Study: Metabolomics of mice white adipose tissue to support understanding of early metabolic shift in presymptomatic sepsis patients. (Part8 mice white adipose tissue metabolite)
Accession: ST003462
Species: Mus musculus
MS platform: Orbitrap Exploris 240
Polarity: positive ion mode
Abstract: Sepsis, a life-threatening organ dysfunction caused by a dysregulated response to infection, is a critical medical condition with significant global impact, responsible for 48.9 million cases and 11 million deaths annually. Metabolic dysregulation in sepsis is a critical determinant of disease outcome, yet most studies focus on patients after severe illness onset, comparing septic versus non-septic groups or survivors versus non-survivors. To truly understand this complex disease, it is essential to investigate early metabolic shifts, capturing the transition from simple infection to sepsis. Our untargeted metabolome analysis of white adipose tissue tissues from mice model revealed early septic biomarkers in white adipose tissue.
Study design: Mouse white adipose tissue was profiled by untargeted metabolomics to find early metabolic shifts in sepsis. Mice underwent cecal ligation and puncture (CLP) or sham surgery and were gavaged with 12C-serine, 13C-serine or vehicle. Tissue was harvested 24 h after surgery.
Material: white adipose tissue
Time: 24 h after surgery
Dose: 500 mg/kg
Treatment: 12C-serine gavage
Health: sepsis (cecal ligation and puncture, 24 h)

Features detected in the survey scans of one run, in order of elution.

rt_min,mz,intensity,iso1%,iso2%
8.17,193.195,1.3e5,-,-
8.17,98.096,1.1e5,-,-
8.18,387.193,4.2e5,-,-
8.18,182.009,2.1e5,-,-
8.18,233.190,1.3e5,-,-
8.18,113.096,1.3e5,-,-
8.18,115.038,1.1e5,-,-
8.18,241.180,8.7e4,-,-
8.21,252.172,3.7e5,-,-
8.21,115.038,9.6e4,-,-
8.21,273.184,8.7e4,-,-
8.22,311.128,6.2e5,-,-
8.22,223.075,3.3e5,-,-
8.22,451.353,2.9e5,-,-
8.22,358.222,2.5e5,-,-
8.22,356.186,2.4e5,-,-
8.22,304.248,2.3e5,-,-
8.22,363.099,1.8e5,-,-
8.22,332.251,8.4e4,-,-
8.23,230.248,4.9e5,-,-
8.23,344.243,2.4e5,-,-
8.23,222.112,1.8e5,-,-
8.23,278.888,1.7e5,-,-
8.23,168.919,1.1e5,-,-
8.24,251.128,4.4e5,-,-
8.24,163.039,4.4e5,-,-
8.24,129.127,3.3e5,-,-
8.24,237.079,1.8e5,-,-
8.24,247.227,1.2e5,-,-
8.24,285.242,1.1e5,-,-
8.24,295.190,9.8e4,-,-
8.24,282.204,8.1e4,-,-
8.25,263.081,4.7e5,-,-
8.25,203.143,3.7e5,-,-
8.25,87.077,2.0e5,-,-
8.25,150.027,1.3e5,-,-
8.25,193.122,1.1e5,-,-
8.25,291.195,9.4e4,-,-
8.25,127.112,7.8e4,-,-
8.25,587.367,7.3e4,-,-
8.26,229.143,6.3e5,-,-
8.26,343.209,2.5e5,-,-
8.26,342.170,2.4e5,-,-
8.26,217.162,2.3e5,-,-
8.26,296.220,2.1e5,-,-
8.26,226.951,1.6e5,-,-
8.26,288.922,1.2e5,-,-
8.26,300.202,1.1e5,-,-
8.26,654.259,1.0e5,-,-
8.26,188.128,8.7e4,-,-
8.28,121.101,2.0e5,-,-
8.28,454.867,1.8e5,-,-
8.28,263.200,1.3e5,-,-
8.28,163.148,9.2e4,-,-
8.28,427.267,7.7e4,-,-
8.29,298.082,6.3e5,-,-
8.29,788.480,4.7e5,-,-
8.29,430.888,4.6e5,-,-
8.29,832.506,4.1e5,-,-
8.29,299.078,4.1e5,-,-
8.29,432.885,4.1e5,-,-
8.29,452.870,3.1e5,-,-
8.29,428.891,2.7e5,-,-
8.29,225.043,2.0e5,-,-
8.29,434.882,1.8e5,-,-
8.29,225.185,1.6e5,-,-
8.29,399.235,1.1e5,-,-
8.29,282.883,1.0e5,-,-
8.30,744.453,5.2e5,-,-
8.30,656.401,4.5e5,-,-
8.30,612.374,3.1e5,-,-
8.30,251.200,2.8e5,-,-
8.30,290.209,2.4e5,-,-
8.30,243.195,2.0e5,-,-
8.30,128.071,1.4e5,-,-
8.31,304.191,1.8e5,-,-
8.31,221.190,1.3e5,-,-
8.31,521.328,9.0e4,-,-
8.32,325.201,6.1e5,-,-
8.32,337.271,3.5e5,-,-
8.32,711.441,3.2e5,-,-
8.32,733.453,2.2e5,-,-
8.32,84.081,1.1e5,-,-
8.33,185.154,4.6e5,-,-
8.33,689.427,4.6e5,85,-
8.33,167.143,3.4e5,-,-
8.33,567.364,3.2e5,-,-
8.33,353.266,3.0e5,-,-
8.33,279.195,2.4e5,-,-
8.33,267.157,1.9e5,-,-
8.33,217.068,1.1e5,-,-
8.33,285.206,1.0e5,-,-
8.34,153.127,4.6e5,-,-
8.34,151.148,1.4e5,-,-
8.34,97.065,1.3e5,-,-
8.34,205.159,1.2e5,-,-
8.35,135.117,5.5e5,-,-
8.35,315.157,3.6e5,-,-
8.35,90.977,3.6e5,-,-
8.35,192.183,2.0e5,-,-
